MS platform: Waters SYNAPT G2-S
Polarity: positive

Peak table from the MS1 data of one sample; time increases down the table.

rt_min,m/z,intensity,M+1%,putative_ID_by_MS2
4.39,409.183,5.3e3,22,
4.39,223.073,5.2e3,-,
4.39,221.078,4.6e3,-,
4.39,253.142,3.7e3,-,
4.39,149.133,3.2e3,-,
4.45,203.070,4.8e3,-,
4.45,163.076,4.1e3,-,
4.45,453.209,3.9e3,14,
4.53,193.062,3.2e4,-,
4.53,293.138,2.5e4,16,
4.53,391.134,1.7e4,-,
4.53,147.117,6.3e3,-,
4.53,310.086,6.1e3,-,
4.53,165.128,4.1e3,-,
4.53,175.112,3.6e3,-,
4.66,330.227,7.3e4,-,
4.66,291.121,3.7e3,-,
4.72,419.133,2.9e4,-,
4.72,411.162,2.3e4,-,
4.72,517.131,2.0e4,-,
4.72,235.131,6.9e3,-,
4.80,193.121,5.8e3,-,
4.80,121.065,3.7e3,-,
4.80,457.203,3.6e3,-,
4.80,413.141,3.1e3,-,
4.86,537.230,3.4e3,-,
4.92,286.201,2.1e6,14,
4.92,227.128,6.7e4,-,
4.92,249.110,1.1e4,-,
4.92,333.130,6.6e3,-,
4.92,203.107,5.4e3,-,
4.92,385.146,3.7e3,15,
5.00,267.120,1.3e5,11,
5.00,303.086,3.1e4,16,
5.00,449.177,1.3e4,-,
5.00,209.117,1.1e4,-,
5.00,501.099,9.9e3,23,
5.00,298.050,6.5e3,-,
5.00,325.068,3.7e3,23,
5.00,191.107,3.5e3,-,
5.00,180.102,3.2e3,-,
5.05,195.066,4.9e3,-,
5.05,137.988,4.9e3,-,
5.05,265.143,3.8e3,-,
5.13,195.912,4.2e3,-,
5.13,235.170,4.1e3,-,
5.13,429.173,3.5e3,-,
5.19,407.164,7.0e3,-,
5.19,435.198,3.7e3,-,
5.27,363.105,1.1e5,15,
5.27,497.141,3.4e4,23,
5.27,281.117,1.6e4,-,
5.27,199.021,9.2e3,-,
5.27,394.034,8.0e3,-,
5.27,299.128,8.0e3,-,
5.27,183.081,6.8e3,-,
5.27,528.070,5.2e3,42,
5.27,133.065,5.2e3,11,
5.27,263.107,4.1e3,-,
5.33,463.156,7.8e4,20,C21H28NaO10+
5.33,151.076,1.9e4,-,
5.33,328.212,1.1e4,-,
5.33,240.065,9.6e3,-,
5.33,247.133,7.3e3,-,
5.33,297.167,5.0e3,15,
5.33,485.140,3.2e3,-,
5.39,113.964,4.3e3,-,
5.39,223.095,3.6e3,-,
5.47,163.076,3.1e3,-,
5.52,286.201,1.0e5,-,
5.52,308.186,1.7e4,-,
5.52,473.198,6.8e3,-,
5.52,407.166,6.0e3,-,
5.52,227.128,4.6e3,-,
5.52,190.933,4.2e3,-,
5.66,310.201,2.5e5,17,
5.66,213.091,1.0e4,-,C14H13O2+
5.74,125.097,6.1e3,-,
5.74,269.135,3.9e3,-,
5.80,267.121,4.5e4,-,C14H19O5+
5.80,369.152,3.8e4,14,
5.80,237.185,1.1e4,-,
5.80,207.102,6.0e3,-,
5.80,387.163,5.0e3,-,
5.80,249.112,4.2e3,-,
5.80,431.186,3.4e3,-,
5.80,191.107,3.1e3,-,
5.86,330.228,7.9e4,26,
5.86,256.170,6.9e4,-,
5.86,303.196,5.6e4,-,
5.86,257.190,4.8e4,-,
5.86,285.185,4.0e4,-,
5.86,298.202,1.4e4,21,
5.86,365.193,8.6e3,-,
5.86,163.055,6.8e3,-,
5.86,199.149,4.8e3,-,
5.86,473.199,4.1e3,-,
5.86,245.153,3.5e3,-,
5.86,141.070,3.5e3,-,
5.94,469.203,1.4e4,-,
5.94,372.238,8.2e3,-,
5.94,411.199,6.4e3,-,
5.94,451.157,5.2e3,-,
5.94,235.169,4.3e3,-,
6.00,253.143,9.1e4,-,
6.00,435.198,2.8e4,23,
6.00,455.224,2.1e4,-,
6.00,123.117,1.9e4,-,
6.00,275.125,1.9e4,-,
6.00,165.091,8.8e3,-,
6.00,201.164,8.3e3,-,
6.00,435.161,5.9e3,-,
6.00,201.128,5.8e3,-,
6.00,203.107,5.7e3,-,
6.00,463.157,5.4e3,-,
6.00,229.123,4.5e3,-,
6.00,243.102,4.4e3,-,
6.00,247.133,4.3e3,-,
6.00,450.176,3.4e3,-,
6.08,310.201,2.4e6,16,C17H28NO4+
6.08,167.086,3.7e5,11,
6.08,165.070,7.9e4,-,
6.08,251.128,5.7e4,14,
6.08,152.063,5.0e4,12,
6.08,166.076,2.5e4,-,
6.08,273.110,1.1e4,-,
6.08,455.188,9.8e3,24,
6.08,204.087,9.6e3,23,
6.08,332.184,8.0e3,-,
6.08,453.209,6.5e3,25,
6.08,131.086,6.3e3,-,
6.08,385.146,5.4e3,-,
6.08,192.081,3.7e3,-,
6.08,427.157,3.6e3,-,
6.14,300.217,4.2e5,15,
6.14,464.191,3.6e5,21,C23H30NO9+
6.14,145.066,1.8e5,-,
6.14,565.260,1.0e5,25,
6.14,331.227,5.7e4,-,
6.14,115.055,3.5e4,-,
6.14,413.177,2.9e4,17,
6.14,163.076,2.8e4,-,
6.14,486.173,1.8e4,-,
6.14,117.070,1.7e4,-,
6.14,507.257,1.3e4,33,
6.14,349.236,1.2e4,-,
6.14,119.086,1.0e4,-,
6.14,247.094,7.7e3,-,
6.14,255.211,7.4e3,-,
6.14,291.118,6.1e3,-,
6.14,295.206,5.4e3,-,
6.14,159.117,5.1e3,-,
6.14,203.071,4.5e3,-,
6.14,139.112,4.2e3,-,
6.14,217.159,4.2e3,-,
6.14,205.122,3.4e3,-,
6.14,471.219,3.3e3,-,
6.14,207.102,3.3e3,-,
6.22,457.204,1.1e5,-,
6.22,223.169,1.1e4,-,
6.22,133.102,5.7e3,-,
6.22,318.210,4.8e3,-,
6.22,409.146,4.5e3,-,
6.22,311.147,3.7e3,-,
6.22,379.210,3.7e3,-,
6.22,479.187,3.4e3,-,
6.22,161.097,3.4e3,-,
6.22,187.149,3.1e3,-,
6.28,563.245,4.6e4,29,C27H40NaO11+
6.28,347.221,3.4e4,-,C21H31O4+
6.28,411.162,2.7e4,18,
6.28,329.211,2.0e4,-,
6.28,281.136,1.3e4,-,
6.28,191.106,1.2e4,-,
6.28,553.261,1.2e4,-,
6.28,217.032,9.7e3,-,
6.28,121.102,9.5e3,-,
6.28,398.253,9.2e3,-,
6.28,145.102,9.1e3,-,
6.28,149.097,8.6e3,-,
6.28,235.131,6.6e3,-,
6.28,333.243,6.2e3,-,
6.28,365.232,6.0e3,-,
6.28,281.173,5.8e3,-,
6.28,491.265,3.8e3,-,
6.28,173.096,3.5e3,-,
6.28,195.138,3.4e3,-,
6.28,399.200,3.4e3,-,
6.28,381.189,3.4e3,-,
6.34,288.159,4.2e4,-,
6.34,201.055,3.5e4,-,
6.34,271.206,2.2e4,22,
6.34,253.195,1.9e4,-,
6.34,505.239,1.7e4,32,
6.34,435.198,1.3e4,-,
6.34,285.182,1.1e4,-,
6.34,461.178,7.9e3,-,
6.34,291.120,5.8e3,-,
6.34,165.092,5.0e3,-,
6.34,251.180,4.5e3,-,
